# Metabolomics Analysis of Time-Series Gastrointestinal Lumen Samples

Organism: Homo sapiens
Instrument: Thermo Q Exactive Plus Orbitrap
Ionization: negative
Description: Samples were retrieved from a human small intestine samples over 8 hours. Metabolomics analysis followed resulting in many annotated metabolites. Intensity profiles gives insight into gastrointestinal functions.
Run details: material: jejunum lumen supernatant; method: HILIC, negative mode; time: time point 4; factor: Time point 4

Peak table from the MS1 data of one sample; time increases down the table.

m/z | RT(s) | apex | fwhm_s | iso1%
246.072 | 589 | 8.7e4 | 2 | -
163.023 | 589 | 4.6e5 | 3 | -
387.113 | 590 | 5.9e5 | 2 | 12
533.171 | 590 | 2.7e5 | 2 | 21
341.108 | 590 | 2.3e5 | 2 | 14
377.084 | 590 | 9.8e4 | 2 | -
211.082 | 590 | 2.2e5 | 3 | 15
148.917 | 590 | 1.0e5 | 6 | -
146.922 | 590 | 2.4e5 | 6 | -
102.932 | 590 | 1.3e5 | 6 | -
90.932 | 590 | 9.5e4 | 4 | -
192.927 | 591 | 1.7e5 | 6 | -
362.131 | 591 | 2.0e5 | 2 | 14
103.002 | 591 | 1.4e5 | 15 | -
96.968 | 591 | 1.3e5 | 1 | -
460.240 | 591 | 8.4e4 | 3 | 20
89.023 | 592 | 4.5e5 | 1 | -
163.023 | 592 | 3.6e5 | 1 | -
75.007 | 592 | 1.6e5 | 5 | -
101.023 | 592 | 1.1e5 | 20 | -
134.016 | 592 | 6.4e5 | 1 | -
135.047 | 592 | 4.4e5 | 2 | -
463.178 | 592 | 8.6e4 | 2 | 20
302.146 | 593 | 8.3e4 | 3 | -
202.118 | 593 | 1.3e5 | 3 | -
135.047 | 593 | 4.0e5 | 3 | -
241.093 | 593 | 1.7e5 | 3 | 12
355.087 | 593 | 8.3e4 | 6 | -
134.016 | 594 | 6.6e5 | 2 | -
268.104 | 594 | 1.3e5 | 6 | -
136.032 | 594 | 1.7e5 | 12 | -
161.044 | 595 | 2.1e5 | 7 | -
274.140 | 595 | 1.6e5 | 4 | -
132.984 | 595 | 1.4e5 | 1 | -
401.045 | 595 | 9.6e4 | 2 | -
89.023 | 595 | 5.3e5 | 3 | -
133.042 | 595 | 1.3e5 | 4 | -
133.007 | 595 | 1.3e5 | 5 | -
163.023 | 596 | 3.4e5 | 2 | -
133.007 | 596 | 1.6e5 | 4 | -
331.983 | 596 | 1.5e5 | 20 | -
89.023 | 596 | 5.4e5 | 5 | -
135.047 | 597 | 3.3e5 | 1 | -
357.103 | 598 | 2.3e5 | 2 | 15
232.129 | 598 | 2.1e5 | 3 | 11
405.100 | 598 | 1.2e5 | 7 | -
163.023 | 599 | 3.0e5 | 3 | -
133.007 | 599 | 1.5e5 | 4 | -
259.043 | 599 | 1.9e5 | 17 | 14
96.968 | 599 | 1.5e5 | 4 | -
112.984 | 599 | 4.0e5 | 4 | -
135.017 | 599 | 2.2e5 | 18 | -
132.986 | 599 | 1.4e5 | 3 | -
347.058 | 599 | 1.1e5 | 7 | -
259.140 | 600 | 1.4e5 | 4 | 15
163.023 | 600 | 2.5e5 | 1 | -
227.936 | 600 | 1.0e5 | 12 | -
89.023 | 601 | 5.1e5 | 2 | -
96.959 | 601 | 1.0e5 | 6 | -
112.984 | 601 | 3.8e5 | 2 | -
135.047 | 601 | 2.9e5 | 5 | -
243.041 | 601 | 2.2e5 | 3 | 7
163.023 | 601 | 3.0e5 | 5 | -
71.012 | 601 | 2.1e5 | 11 | -
487.108 | 601 | 9.7e4 | 13 | 22
239.016 | 602 | 1.6e5 | 3 | -
135.017 | 602 | 2.3e5 | 5 | -
578.205 | 602 | 1.0e5 | 2 | 24
75.007 | 603 | 1.3e5 | 2 | -
216.908 | 604 | 6.6e5 | 2 | -
289.023 | 604 | 2.5e5 | 2 | -
465.018 | 604 | 1.8e5 | 2 | 18
196.922 | 604 | 1.7e5 | 2 | -
336.858 | 604 | 9.6e4 | 2 | -
133.008 | 604 | 1.8e5 | 2 | -
133.040 | 604 | 1.7e5 | 3 | -
132.866 | 604 | 1.6e5 | 17 | -
291.002 | 604 | 1.5e5 | 2 | -
333.062 | 604 | 1.2e5 | 3 | -
355.087 | 604 | 9.9e4 | 2 | 11
252.963 | 604 | 9.0e4 | 3 | -
89.023 | 605 | 5.4e5 | 5 | -
132.985 | 605 | 1.6e5 | 2 | -
133.042 | 605 | 9.8e4 | 1 | 7
114.987 | 605 | 8.7e4 | 1 | -
701.190 | 607 | 9.3e4 | 2 | 32
665.213 | 607 | 9.2e4 | 2 | 29
711.219 | 607 | 9.2e4 | 2 | 25
114.987 | 607 | 6.1e5 | 2 | 2
387.939 | 607 | 8.6e4 | 2 | -
262.929 | 607 | 1.6e5 | 2 | 23
148.948 | 607 | 9.6e4 | 5 | -
61.987 | 607 | 8.7e4 | 3 | -
386.938 | 607 | 1.9e5 | 3 | -
131.983 | 607 | 1.2e5 | 3 | -
373.010 | 607 | 1.1e5 | 4 | 34
322.940 | 607 | 1.0e5 | 4 | 34
388.935 | 607 | 8.7e4 | 3 | 31
246.959 | 607 | 8.6e4 | 5 | -
89.023 | 608 | 3.4e5 | 3 | -
305.036 | 608 | 1.2e5 | 10 | -
226.965 | 608 | 1.5e5 | 11 | 13
170.869 | 608 | 1.2e5 | 7 | -
126.879 | 608 | 1.1e5 | 7 | -
114.987 | 608 | 3.6e5 | 3 | -
116.927 | 608 | 1.6e5 | 4 | -
112.984 | 610 | 3.4e5 | 2 | -
135.047 | 610 | 1.2e5 | 2 | -
75.007 | 610 | 1.0e5 | 2 | -
200.988 | 610 | 1.2e5 | 15 | -
115.002 | 611 | 2.5e5 | 4 | -
114.987 | 612 | 1.5e5 | 1 | -
132.867 | 612 | 1.5e5 | 1 | -
146.937 | 612 | 1.7e5 | 25 | -
115.002 | 613 | 3.5e5 | 2 | -
101.023 | 613 | 9.8e4 | 2 | -
112.984 | 613 | 3.4e5 | 2 | -
101.023 | 614 | 9.1e4 | 1 | -
134.016 | 614 | 2.9e5 | 5 | -
115.002 | 614 | 4.5e5 | 2 | -
132.867 | 614 | 2.1e5 | 1 | -
96.968 | 614 | 1.1e5 | 2 | -
549.166 | 614 | 8.9e4 | 2 | 22
163.023 | 615 | 1.6e5 | 4 | -
135.047 | 615 | 1.4e5 | 2 | 3
130.982 | 615 | 1.5e5 | 6 | -
112.984 | 616 | 3.6e5 | 2 | -
134.016 | 617 | 3.2e5 | 2 | -
112.984 | 617 | 3.8e5 | 1 | -
96.959 | 617 | 1.8e5 | 1 | -
115.002 | 617 | 4.9e5 | 2 | -
75.007 | 617 | 1.1e5 | 4 | -
96.959 | 618 | 1.9e5 | 4 | -
87.007 | 618 | 8.7e4 | 23 | -
71.012 | 618 | 8.8e4 | 16 | -
369.066 | 618 | 1.2e5 | 2 | 14
115.002 | 619 | 5.3e5 | 2 | -
134.016 | 619 | 3.5e5 | 5 | 2
135.017 | 619 | 9.0e4 | 14 | -
96.968 | 619 | 1.1e5 | 3 | -
146.937 | 620 | 2.3e5 | 7 | -
383.118 | 620 | 3.5e5 | 11 | 17
101.023 | 620 | 9.4e4 | 11 | -
89.023 | 621 | 3.5e5 | 1 | -
75.007 | 621 | 1.0e5 | 3 | -
102.947 | 621 | 9.1e4 | 9 | -
89.023 | 621 | 3.8e5 | 3 | -
161.044 | 622 | 1.9e5 | 10 | -
96.959 | 622 | 1.4e5 | 3 | -
115.002 | 623 | 4.7e5 | 3 | -
132.866 | 623 | 2.7e5 | 1 | -
405.100 | 623 | 1.8e5 | 12 | -
112.984 | 623 | 3.9e5 | 1 | -
89.023 | 623 | 3.2e5 | 2 | -
134.016 | 623 | 3.0e5 | 2 | -
146.937 | 624 | 2.7e5 | 4 | -
132.866 | 624 | 2.7e5 | 2 | -
102.947 | 626 | 1.1e5 | 5 | -
75.007 | 626 | 1.1e5 | 2 | -
96.968 | 627 | 8.7e4 | 3 | -
126.879 | 627 | 1.7e5 | 2 | -
161.044 | 627 | 1.8e5 | 5 | -
96.959 | 628 | 8.5e4 | 1 | -
102.947 | 628 | 1.1e5 | 1 | -
216.966 | 628 | 1.4e5 | 28 | -
242.943 | 628 | 1.4e5 | 77 | -
304.913 | 629 | 4.5e5 | 19 | 6
146.960 | 629 | 2.4e5 | 12 | 1
321.013 | 629 | 1.3e5 | 20 | 11
434.870 | 629 | 8.7e4 | 12 | 11
132.866 | 629 | 2.8e5 | 2 | -
259.043 | 629 | 2.3e5 | 46 | -
126.879 | 629 | 1.9e5 | 3 | -
178.948 | 629 | 1.2e5 | 22 | -
96.968 | 629 | 8.6e4 | 4 | -
161.044 | 630 | 1.7e5 | 3 | -
126.879 | 630 | 1.9e5 | 3 | -
128.877 | 630 | 9.7e4 | 2 | -
102.947 | 631 | 1.3e5 | 4 | -
132.866 | 632 | 2.8e5 | 4 | -
75.007 | 632 | 9.9e4 | 7 | -
161.044 | 633 | 1.8e5 | 3 | -
102.947 | 634 | 1.3e5 | 1 | -
146.937 | 634 | 3.9e5 | 9 | -
132.866 | 634 | 3.1e5 | 4 | -
128.876 | 634 | 1.3e5 | 11 | -
115.002 | 634 | 1.2e5 | 7 | -
126.879 | 634 | 2.0e5 | 3 | -
96.968 | 635 | 9.0e4 | 2 | -
161.044 | 636 | 1.7e5 | 6 | -
136.908 | 637 | 8.6e4 | 8 | -
146.937 | 638 | 4.2e5 | 4 | -
89.023 | 638 | 3.0e5 | 1 | -
112.984 | 638 | 4.4e5 | 17 | -
75.007 | 638 | 9.0e4 | 1 | -
102.947 | 639 | 1.5e5 | 6 | 2
146.937 | 640 | 4.4e5 | 2 | -
96.968 | 640 | 8.9e4 | 3 | -
132.866 | 640 | 3.2e5 | 5 | -
126.879 | 641 | 1.9e5 | 1 | -
75.007 | 641 | 9.8e4 | 4 | -
135.028 | 641 | 3.1e5 | 2 | -
126.879 | 642 | 1.8e5 | 2 | -
161.044 | 643 | 1.6e5 | 4 | -
102.947 | 643 | 1.7e5 | 2 | -
96.968 | 643 | 8.6e4 | 5 | -
135.028 | 643 | 2.9e5 | 3 | -
126.879 | 644 | 1.9e5 | 1 | -
102.947 | 644 | 1.7e5 | 1 | -
128.876 | 645 | 1.2e5 | 4 | -
136.908 | 645 | 8.6e4 | 4 | -
126.879 | 646 | 1.9e5 | 1 | -
161.044 | 646 | 1.6e5 | 1 | -
132.866 | 647 | 3.1e5 | 3 | -
135.028 | 647 | 2.8e5 | 10 | -
126.879 | 647 | 2.0e5 | 1 | -
102.947 | 647 | 1.8e5 | 3 | -
146.937 | 647 | 5.1e5 | 8 | -
161.044 | 647 | 1.6e5 | 1 | -
320.885 | 648 | 1.5e5 | 101 | -
96.968 | 648 | 9.2e4 | 2 | -
160.841 | 648 | 3.9e5 | 28 | 3
132.866 | 648 | 3.2e5 | 2 | -
126.879 | 648 | 2.0e5 | 2 | -
89.023 | 649 | 3.2e5 | 4 | -
112.984 | 650 | 4.4e5 | 13 | -
96.968 | 651 | 8.6e4 | 4 | -
102.947 | 652 | 1.9e5 | 1 | -
132.866 | 652 | 3.2e5 | 3 | -
136.908 | 652 | 9.1e4 | 5 | -
128.877 | 652 | 1.2e5 | 7 | -
126.879 | 652 | 1.8e5 | 4 | -
146.937 | 653 | 5.1e5 | 4 | -
96.968 | 653 | 8.5e4 | 1 | -
102.947 | 654 | 2.0e5 | 3 | -
112.984 | 654 | 4.4e5 | 1 | -
132.866 | 654 | 2.9e5 | 1 | -
146.937 | 654 | 5.1e5 | 1 | -
161.044 | 655 | 1.7e5 | 8 | -
132.866 | 656 | 3.0e5 | 2 | -
136.908 | 656 | 9.0e4 | 7 | -
112.984 | 656 | 4.3e5 | 1 | -
75.007 | 656 | 9.6e4 | 7 | -
89.023 | 656 | 3.0e5 | 6 | -
146.937 | 657 | 5.3e5 | 3 | -
89.023 | 657 | 2.7e5 | 1 | -
112.984 | 657 | 4.2e5 | 2 | -
132.866 | 659 | 2.8e5 | 2 | -
112.984 | 659 | 4.3e5 | 1 | -
75.007 | 659 | 9.5e4 | 2 | -
102.947 | 659 | 2.0e5 | 4 | -
96.968 | 660 | 9.4e4 | 3 | -
146.937 | 660 | 5.7e5 | 2 | -
102.947 | 660 | 2.1e5 | 1 | -
75.007 | 660 | 8.6e4 | 4 | -
112.984 | 661 | 4.4e5 | 3 | -
115.002 | 661 | 9.0e4 | 7 | -
128.877 | 662 | 1.2e5 | 4 | -
132.866 | 662 | 2.9e5 | 2 | -
126.879 | 662 | 2.0e5 | 2 | -
154.973 | 662 | 1.1e5 | 16 | -
112.984 | 662 | 4.4e5 | 3 | -
102.947 | 662 | 2.0e5 | 2 | -
136.908 | 662 | 9.4e4 | 3 | -
160.841 | 664 | 4.3e5 | 6 | -
126.879 | 664 | 2.1e5 | 3 | -
102.947 | 664 | 2.0e5 | 1 | -
132.866 | 665 | 2.8e5 | 2 | -
96.968 | 665 | 9.2e4 | 5 | -
161.044 | 665 | 1.6e5 | 1 | -
146.937 | 665 | 5.8e5 | 6 | -
128.877 | 666 | 1.2e5 | 1 | -
132.866 | 666 | 3.4e5 | 1 | -
135.028 | 666 | 1.8e5 | 4 | -
160.841 | 666 | 5.2e5 | 3 | -
132.866 | 667 | 3.2e5 | 2 | -
96.968 | 668 | 8.8e4 | 1 | -
132.866 | 668 | 3.4e5 | 1 | -
102.947 | 668 | 2.2e5 | 6 | -
164.835 | 668 | 1.9e5 | 9 | -
146.937 | 668 | 6.0e5 | 2 | -
170.832 | 669 | 2.8e5 | 60 | -
168.835 | 669 | 1.8e5 | 66 | -
172.829 | 669 | 1.6e5 | 59 | -
96.968 | 670 | 9.1e4 | 3 | -
135.028 | 670 | 1.5e5 | 12 | -
161.044 | 670 | 1.5e5 | 3 | -
75.007 | 671 | 9.1e4 | 1 | -
161.044 | 672 | 1.6e5 | 4 | -
126.879 | 672 | 2.3e5 | 1 | -
160.841 | 672 | 6.2e5 | 5 | -
128.877 | 672 | 1.4e5 | 1 | -
132.866 | 673 | 3.5e5 | 2 | -
128.877 | 674 | 1.3e5 | 1 | -
96.968 | 674 | 8.9e4 | 5 | -
132.866 | 674 | 3.3e5 | 1 | -
102.947 | 675 | 2.2e5 | 5 | -
152.977 | 675 | 8.6e4 | 6 | -
75.007 | 675 | 8.7e4 | 5 | -
160.841 | 675 | 6.2e5 | 2 | -
132.866 | 676 | 3.8e5 | 3 | -
126.879 | 676 | 2.4e5 | 4 | -
154.973 | 676 | 1.4e5 | 8 | -
96.968 | 677 | 9.2e4 | 4 | -
112.984 | 677 | 4.8e5 | 16 | -
154.973 | 677 | 1.5e5 | 2 | -
102.947 | 678 | 2.1e5 | 1 | -
160.841 | 678 | 6.4e5 | 3 | -
152.977 | 678 | 1.1e5 | 4 | -
89.023 | 679 | 3.4e5 | 5 | -
161.044 | 680 | 1.5e5 | 5 | -
132.866 | 680 | 3.7e5 | 3 | -
154.973 | 681 | 1.7e5 | 2 | -
161.044 | 681 | 1.6e5 | 3 | -
75.007 | 681 | 8.8e4 | 8 | -
126.879 | 681 | 2.2e5 | 1 | -
112.984 | 682 | 4.8e5 | 11 | -
132.866 | 682 | 3.6e5 | 2 | -
126.879 | 682 | 2.4e5 | 1 | -
128.877 | 682 | 1.3e5 | 2 | -
102.947 | 683 | 2.3e5 | 3 | -
132.866 | 684 | 3.9e5 | 1 | -
126.879 | 684 | 2.4e5 | 1 | -
160.841 | 684 | 6.3e5 | 5 | -
154.973 | 684 | 1.9e5 | 3 | -
161.044 | 684 | 1.5e5 | 2 | -
96.968 | 685 | 1.0e5 | 1 | -
89.023 | 685 | 2.1e5 | 1 | -
89.023 | 687 | 2.5e5 | 2 | -
128.877 | 687 | 1.4e5 | 2 | -
126.880 | 687 | 2.2e5 | 1 | -
136.908 | 687 | 1.1e5 | 19 | -
154.973 | 687 | 2.5e5 | 3 | -
102.947 | 687 | 2.3e5 | 3 | -
128.876 | 687 | 1.5e5 | 2 | -
132.866 | 687 | 4.2e5 | 6 | -
126.879 | 687 | 2.5e5 | 2 | -
102.947 | 688 | 2.4e5 | 1 | -
154.973 | 689 | 2.3e5 | 2 | -
75.007 | 689 | 8.5e4 | 2 | -
102.947 | 689 | 2.4e5 | 2 | -
89.023 | 690 | 2.4e5 | 2 | -
128.876 | 690 | 1.5e5 | 3 | -
132.866 | 691 | 3.9e5 | 2 | -
128.876 | 691 | 1.5e5 | 1 | -
154.973 | 692 | 2.7e5 | 4 | -
128.973 | 692 | 8.4e4 | 2 | -
126.879 | 692 | 2.5e5 | 6 | -
102.947 | 692 | 2.5e5 | 1 | -
128.877 | 693 | 1.6e5 | 3 | 2
96.968 | 693 | 1.0e5 | 11 | -
112.984 | 693 | 4.7e5 | 7 | -
102.947 | 694 | 2.5e5 | 1 | -
89.023 | 694 | 2.2e5 | 1 | -
102.947 | 695 | 2.4e5 | 2 | -
75.007 | 695 | 8.7e4 | 5 | -
132.866 | 696 | 4.2e5 | 3 | -
172.867 | 696 | 2.1e5 | 143 | -
128.973 | 696 | 1.0e5 | 4 | -
161.044 | 696 | 1.6e5 | 11 | -
128.877 | 697 | 1.6e5 | 3 | -
126.880 | 698 | 2.1e5 | 1 | -
154.973 | 698 | 3.6e5 | 7 | -
152.977 | 698 | 2.6e5 | 13 | -
128.973 | 699 | 1.1e5 | 5 | -
132.866 | 699 | 4.0e5 | 2 | -
152.977 | 701 | 2.6e5 | 2 | 3
96.968 | 701 | 9.3e4 | 7 | -
126.879 | 702 | 2.7e5 | 4 | -
128.877 | 702 | 1.7e5 | 3 | -
132.866 | 703 | 4.6e5 | 3 | -
152.977 | 703 | 2.6e5 | 3 | -
128.973 | 703 | 1.1e5 | 3 | -
133.013 | 704 | 4.3e5 | 10 | -
256.954 | 704 | 6.4e5 | 44 | -
206.972 | 704 | 5.6e5 | 36 | -
132.866 | 704 | 4.4e5 | 1 | -
154.973 | 704 | 3.9e5 | 7 | -
228.959 | 704 | 1.7e5 | 38 | -
96.968 | 705 | 1.0e5 | 3 | -
132.866 | 705 | 4.4e5 | 2 | -
89.023 | 707 | 3.0e5 | 5 | -
102.947 | 707 | 2.7e5 | 3 | -
132.866 | 707 | 4.7e5 | 1 | -
75.007 | 707 | 8.7e4 | 4 | -
230.955 | 707 | 6.6e5 | 43 | -
204.955 | 707 | 2.1e5 | 47 | -
161.044 | 707 | 1.6e5 | 10 | -
128.973 | 708 | 1.2e5 | 2 | -
132.866 | 708 | 4.4e5 | 1 | -
89.023 | 708 | 2.5e5 | 2 | -
112.984 | 708 | 4.7e5 | 9 | -
154.973 | 708 | 3.8e5 | 2 | -
136.908 | 708 | 1.2e5 | 26 | -
128.973 | 708 | 1.1e5 | 4 | -
75.007 | 708 | 8.8e4 | 6 | -
132.866 | 709 | 4.9e5 | 1 | -
152.977 | 710 | 2.4e5 | 4 | -
132.866 | 711 | 5.2e5 | 3 | -
126.879 | 711 | 2.5e5 | 4 | -
